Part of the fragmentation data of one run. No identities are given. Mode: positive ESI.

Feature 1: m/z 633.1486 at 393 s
m/e: 223.0434,226.9367,283.2486,301.0615,356.0655,633.1494
Relative: 0.045,0.040,0.035,0.036,0.035,1.000

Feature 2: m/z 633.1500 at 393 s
m/e: 177.0691,184.8682,205.0735,223.0467,224.0513,355.0590,357.0627,372.0959,631.4585,633.1502
Relative: 0.023,0.041,0.024,0.056,0.033,0.041,0.034,0.027,0.056,1.000

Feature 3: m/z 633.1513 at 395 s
m/e: 73.0127,225.0439,285.9942,287.0000,299.0533,355.0630,357.0583,431.3060,631.4711,633.1519
Relative: 0.023,0.030,0.027,0.056,0.024,0.031,0.033,0.027,0.041,1.000

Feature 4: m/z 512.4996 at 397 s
m/e: 184.8692,228.2157,256.2478,257.2493,274.2551,283.2498,284.2531,509.2443,510.3288,512.4984
Relative: 0.066,0.096,0.787,0.303,0.120,1.000,0.273,0.094,0.060,0.613

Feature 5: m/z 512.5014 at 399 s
m/e: 123.0138,184.8643,228.2128,237.1275,256.2483,257.2527,267.1052,283.2492,284.2556,512.5003
Relative: 0.094,0.088,0.058,0.071,1.000,0.239,0.062,0.816,0.152,0.528

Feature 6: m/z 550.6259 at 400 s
m/e: 70.0325,123.0159,184.8694,193.0612,229.1366,298.3377,548.3522,550.6256
Relative: 0.027,0.031,0.036,0.022,0.100,0.051,0.036,1.000

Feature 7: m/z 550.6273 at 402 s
m/e: 86.0638,123.0142,183.1256,229.1369,230.1385,253.1233,298.3353,547.3353,548.6139,550.6254
Relative: 0.028,0.031,0.029,0.081,0.032,0.026,0.063,0.026,0.038,1.000

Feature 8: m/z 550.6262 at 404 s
m/e: 123.0127,184.1328,184.8669,229.1375,298.3330,326.1923,548.3802,548.4250,550.6254
Relative: 0.034,0.024,0.039,0.119,0.068,0.024,0.028,0.026,1.000

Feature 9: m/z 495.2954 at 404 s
m/e: 184.8661,441.2098,492.2595,493.2286,493.3174,495.2949
Relative: 0.058,0.046,0.036,0.047,0.067,1.000

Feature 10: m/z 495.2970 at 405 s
m/e: 137.1013,165.0296,441.2100,493.2343,493.2805,495.2951
Relative: 0.024,0.025,0.030,0.027,0.030,1.000

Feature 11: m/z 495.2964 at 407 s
m/e: 179.0833,184.8681,209.0594,363.1592,493.2249,493.3103,495.2962
Relative: 0.036,0.025,0.029,0.022,0.028,0.035,1.000

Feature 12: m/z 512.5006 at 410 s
m/e: 88.0444,123.0126,184.8691,256.2476,257.2482,274.2609,283.2494,284.2531,323.1400,512.5004
Relative: 0.102,0.095,0.115,1.000,0.206,0.096,0.679,0.218,0.062,0.696

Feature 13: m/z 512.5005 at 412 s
m/e: 184.8662,228.2164,256.2477,257.2497,274.2606,283.2496,284.2517,311.2822,509.3303,512.5004
Relative: 0.086,0.110,0.764,0.173,0.103,1.000,0.173,0.152,0.098,0.584

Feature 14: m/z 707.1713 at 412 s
m/e: 356.0520,357.0554,453.1992,496.2639,551.3270,607.3875,663.4517,704.4947,705.5257,707.1690
Relative: 0.032,0.035,0.033,0.048,0.035,0.068,0.056,0.043,0.053,1.000

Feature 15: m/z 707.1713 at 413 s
m/e: 184.8664,299.0544,356.0594,357.0606,361.0154,439.2189,495.2612,551.3221,607.3874,707.1715
Relative: 0.031,0.025,0.023,0.028,0.023,0.033,0.041,0.072,0.026,1.000

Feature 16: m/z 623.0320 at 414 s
m/e: 331.9438,393.9651,413.9713,415.9662,455.9842,475.9896,477.9855,540.0045,558.0143,623.0320
Relative: 0.124,0.255,0.126,0.134,0.177,0.248,0.370,1.000,0.331,0.776

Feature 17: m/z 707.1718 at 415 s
m/e: 184.8659,286.9926,355.0638,356.0614,361.0155,495.2548,551.3312,607.3887,705.3798,707.1698
Relative: 0.017,0.020,0.017,0.024,0.017,0.030,0.033,0.030,0.028,1.000

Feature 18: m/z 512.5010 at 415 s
m/e: 184.8707,256.2472,257.2521,274.2579,283.2488,284.2555,311.2800,509.3183,510.3073,512.5011
Relative: 0.080,1.000,0.212,0.089,0.683,0.239,0.121,0.123,0.156,0.495

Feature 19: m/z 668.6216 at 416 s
m/e: 283.2485,284.2524,285.2605,311.2831,312.2868,355.0622,359.0164,496.2686,665.4601,668.6226
Relative: 1.000,0.211,0.046,0.843,0.193,0.049,0.064,0.054,0.047,0.256

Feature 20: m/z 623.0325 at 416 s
m/e: 331.9438,393.9630,413.9714,415.9662,455.9821,475.9893,477.9848,540.0035,558.0156,623.0317
Relative: 0.128,0.254,0.119,0.139,0.201,0.208,0.356,1.000,0.319,0.739

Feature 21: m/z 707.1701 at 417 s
m/e: 209.0588,224.0459,495.2562,551.3327,607.3925,663.4536,664.4606,705.3811,705.5152,707.1700
Relative: 0.048,0.043,0.087,0.078,0.060,0.055,0.058,0.042,0.045,1.000

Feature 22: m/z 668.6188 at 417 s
m/e: 123.0137,283.2499,284.2495,311.2834,312.2850,496.2671,497.2641,668.6203
Relative: 0.043,1.000,0.164,0.812,0.278,0.061,0.049,0.239

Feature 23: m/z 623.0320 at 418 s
m/e: 351.9497,393.9621,413.9696,415.9674,455.9827,475.9884,477.9853,540.0042,558.0150,623.0319
Relative: 0.124,0.248,0.121,0.137,0.193,0.232,0.379,1.000,0.347,0.779

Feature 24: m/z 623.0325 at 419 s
m/e: 331.9417,393.9625,413.9705,415.9658,455.9810,475.9887,477.9841,540.0032,558.0164,623.0311
Relative: 0.138,0.256,0.184,0.128,0.238,0.263,0.432,1.000,0.339,0.838

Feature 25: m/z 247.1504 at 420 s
m/e: 107.0322,120.0528,124.0593,148.0613,165.0905
Relative: 0.060,0.049,1.000,0.292,0.115

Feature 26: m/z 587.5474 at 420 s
m/e: 184.8675,237.0927,519.2555,520.2584,558.0155,585.4802,587.5483
Relative: 0.070,0.023,0.155,0.039,0.046,0.045,1.000

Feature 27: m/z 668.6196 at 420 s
m/e: 184.8698,283.2499,284.2553,309.2621,311.2831,312.2862,496.2656,497.2682,668.6240
Relative: 0.051,1.000,0.184,0.042,0.869,0.181,0.042,0.064,0.202

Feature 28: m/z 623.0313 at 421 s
m/e: 331.9427,393.9620,413.9709,415.9669,455.9808,475.9886,477.9843,540.0025,558.0142,623.0320
Relative: 0.146,0.246,0.147,0.133,0.217,0.245,0.419,1.000,0.302,0.842

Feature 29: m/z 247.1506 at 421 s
m/e: 107.0314,124.0591,125.0642,148.0621,165.0902
Relative: 0.110,1.000,0.056,0.284,0.062

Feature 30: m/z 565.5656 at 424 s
m/e: 281.2838,282.2654,283.2679,284.2786,299.2935,309.3169,310.2986,311.3008,327.3258,328.3289
Relative: 0.140,0.823,0.124,0.093,0.131,0.164,1.000,0.279,0.172,0.121

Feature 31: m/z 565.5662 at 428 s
m/e: 281.2801,282.2652,283.2690,284.2779,299.2956,309.3153,310.2981,311.3024,312.3123,327.3260
Relative: 0.166,0.902,0.226,0.071,0.219,0.162,1.000,0.347,0.080,0.194

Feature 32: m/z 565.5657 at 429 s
m/e: 281.2807,282.2654,283.2690,284.2799,299.2933,309.3141,310.2983,311.3008,312.3081,327.3267
Relative: 0.167,1.000,0.221,0.058,0.094,0.110,0.933,0.242,0.049,0.137

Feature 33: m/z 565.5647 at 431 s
m/e: 281.2812,282.2651,283.2695,299.2939,300.2980,309.3141,310.2985,311.3051,327.3252,328.3294
Relative: 0.140,0.956,0.143,0.148,0.065,0.148,1.000,0.204,0.133,0.059

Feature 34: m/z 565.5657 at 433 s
m/e: 281.2819,282.2662,283.2701,299.2925,300.2946,309.3148,310.2993,311.3008,327.3264,328.3296
Relative: 0.123,1.000,0.217,0.189,0.054,0.147,0.914,0.310,0.147,0.059

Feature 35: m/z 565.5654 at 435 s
m/e: 281.2823,282.2657,283.2669,284.2789,299.2943,300.2928,309.3158,310.2987,311.3026,327.3275
Relative: 0.122,1.000,0.224,0.045,0.165,0.050,0.164,0.994,0.256,0.158

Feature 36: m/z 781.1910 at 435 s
m/e: 116.1152,223.0452,226.9329,299.0489,301.0509,355.0628,356.0604,357.0586,777.5809,781.1899
Relative: 0.155,0.028,0.025,0.035,0.023,0.086,0.042,0.062,0.023,1.000

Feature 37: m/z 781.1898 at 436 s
m/e: 116.1142,149.0256,184.8665,299.0456,355.0596,356.0587,359.0193,778.5716,779.5110,781.1912
Relative: 0.096,0.027,0.028,0.033,0.032,0.046,0.027,0.029,0.037,1.000

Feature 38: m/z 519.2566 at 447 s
m/e: 184.8643,335.1717,517.3783,517.4496,519.2573
Relative: 0.042,0.027,0.102,0.053,1.000

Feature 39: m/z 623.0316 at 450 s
m/e: 331.9447,393.9634,413.9691,415.9648,455.9833,475.9915,477.9870,540.0034,558.0140,623.0327
Relative: 0.133,0.274,0.224,0.127,0.265,0.248,0.430,1.000,0.367,0.934

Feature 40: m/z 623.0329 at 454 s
m/e: 331.9465,393.9638,413.9710,415.9654,455.9825,475.9904,477.9849,540.0032,558.0137,623.0319
Relative: 0.136,0.208,0.193,0.160,0.281,0.270,0.300,1.000,0.342,0.750

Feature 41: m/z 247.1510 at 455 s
m/e: 83.0268,107.0312,124.0595,125.0622,148.0614,165.0908
Relative: 0.101,0.081,1.000,0.104,0.267,0.084

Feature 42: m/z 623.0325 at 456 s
m/e: 331.9418,393.9637,413.9751,415.9626,455.9816,475.9899,477.9833,540.0046,558.0131,623.0302
Relative: 0.123,0.217,0.126,0.146,0.273,0.217,0.405,1.000,0.381,0.808

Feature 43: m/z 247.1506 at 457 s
m/e: 107.0311,124.0596,125.0633,148.0625,165.0926
Relative: 0.116,1.000,0.076,0.219,0.052

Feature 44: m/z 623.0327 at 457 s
m/e: 331.9455,393.9618,413.9645,415.9648,455.9843,475.9912,477.9845,540.0035,558.0131,623.0300
Relative: 0.126,0.254,0.153,0.170,0.232,0.255,0.415,1.000,0.324,0.854

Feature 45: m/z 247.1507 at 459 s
m/e: 107.0298,124.0593,125.0604,148.0624,165.0905,189.0934
Relative: 0.047,1.000,0.049,0.343,0.163,0.042

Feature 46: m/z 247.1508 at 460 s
m/e: 107.0306,124.0595,125.0633,148.0612,165.0904
Relative: 0.101,1.000,0.050,0.180,0.140

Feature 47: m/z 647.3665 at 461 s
m/e: 90.9433,158.9388,226.9352,252.8626,441.2839,644.6014,645.3298,645.5059,647.3651
Relative: 0.035,0.031,0.029,0.029,0.038,0.027,0.050,0.035,1.000

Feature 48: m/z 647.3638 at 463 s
m/e: 147.0915,158.9394,175.0128,195.0781,226.9338,240.9522,347.1709,644.5471,645.5113,647.3647
Relative: 0.021,0.020,0.022,0.018,0.035,0.037,0.020,0.023,0.032,1.000

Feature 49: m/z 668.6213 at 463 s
m/e: 158.9419,226.9339,283.2494,284.2551,311.2825,312.2856,513.2557,629.3762,665.3518,668.6185
Relative: 0.077,0.054,0.878,0.196,1.000,0.212,0.089,0.088,0.055,0.261

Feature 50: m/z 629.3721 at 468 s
m/e: 123.0148,158.9409,172.9540,181.0626,195.0794,226.9352,367.1623,627.5211,627.5771,629.3733
Relative: 0.057,0.072,0.086,0.075,0.059,0.068,0.059,0.137,0.059,1.000

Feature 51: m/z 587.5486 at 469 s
m/e: 158.9402,216.9028,385.1717,519.2542,520.2607,521.2794,585.4185,585.4807,585.5300,587.5471
Relative: 0.039,0.024,0.024,0.358,0.080,0.024,0.027,0.040,0.033,1.000

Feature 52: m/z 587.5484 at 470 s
m/e: 80.9142,132.9587,158.9412,285.1194,437.1845,519.2582,520.2653,585.4518,585.5192,587.5474
Relative: 0.026,0.023,0.036,0.023,0.022,0.279,0.092,0.052,0.060,1.000

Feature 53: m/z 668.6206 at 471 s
m/e: 90.9444,158.9397,226.9352,283.2493,284.2513,311.2841,312.2868,665.3511,666.3568,668.6176
Relative: 0.075,0.059,0.077,0.961,0.165,1.000,0.226,0.072,0.046,0.296

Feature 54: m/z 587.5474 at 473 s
m/e: 158.9412,418.2450,474.3131,497.2728,519.2569,520.2645,521.2649,585.4550,585.5204,587.5481
Relative: 0.038,0.040,0.051,0.031,0.366,0.183,0.051,0.076,0.048,1.000

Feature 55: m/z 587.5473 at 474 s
m/e: 158.9406,226.9340,474.3143,519.2568,520.2608,521.2603,585.4436,585.4877,585.5334,587.5474
Relative: 0.038,0.042,0.060,0.463,0.166,0.056,0.147,0.065,0.059,1.000

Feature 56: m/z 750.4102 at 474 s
m/e: 88.0790,226.9318,685.4364,709.3814,710.3840,711.3837,712.3873,713.3833
Relative: 0.106,0.080,0.112,1.000,0.505,0.476,0.234,0.066

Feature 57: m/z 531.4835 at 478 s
m/e: 90.9442,123.0141,132.9602,158.9406,175.0128,209.0587,226.9323,231.0753,529.4614,531.4846
Relative: 0.050,0.038,0.044,0.138,0.055,0.050,0.063,0.042,0.039,1.000

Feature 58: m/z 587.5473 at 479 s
m/e: 90.9442,216.9046,385.1730,519.2608,520.2618,585.3280,585.3627,585.4501,585.5253,587.5458
Relative: 0.027,0.028,0.026,0.317,0.108,0.024,0.028,0.173,0.036,1.000

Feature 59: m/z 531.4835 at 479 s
m/e: 90.9443,137.0299,158.9394,176.9956,205.0651,226.9377,315.1831,529.2941,529.4521,531.4840
Relative: 0.140,0.038,0.063,0.040,0.038,0.038,0.043,0.039,0.040,1.000

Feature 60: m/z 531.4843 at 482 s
m/e: 90.9429,158.9398,179.0495,181.0636,226.9329,528.3913,529.2764,529.3676,529.4414,531.4841
Relative: 0.080,0.177,0.053,0.052,0.086,0.071,0.082,0.086,0.072,1.000

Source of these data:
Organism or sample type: Propionibacterium sp.
MS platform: impact HD
Medium: TSB
Setting: human skin isolate
Material: culture extract of skin isolate
Extract: SPE HLB, 100% MeOH elution
Title: Human Skin Microbiome Isolates
Repository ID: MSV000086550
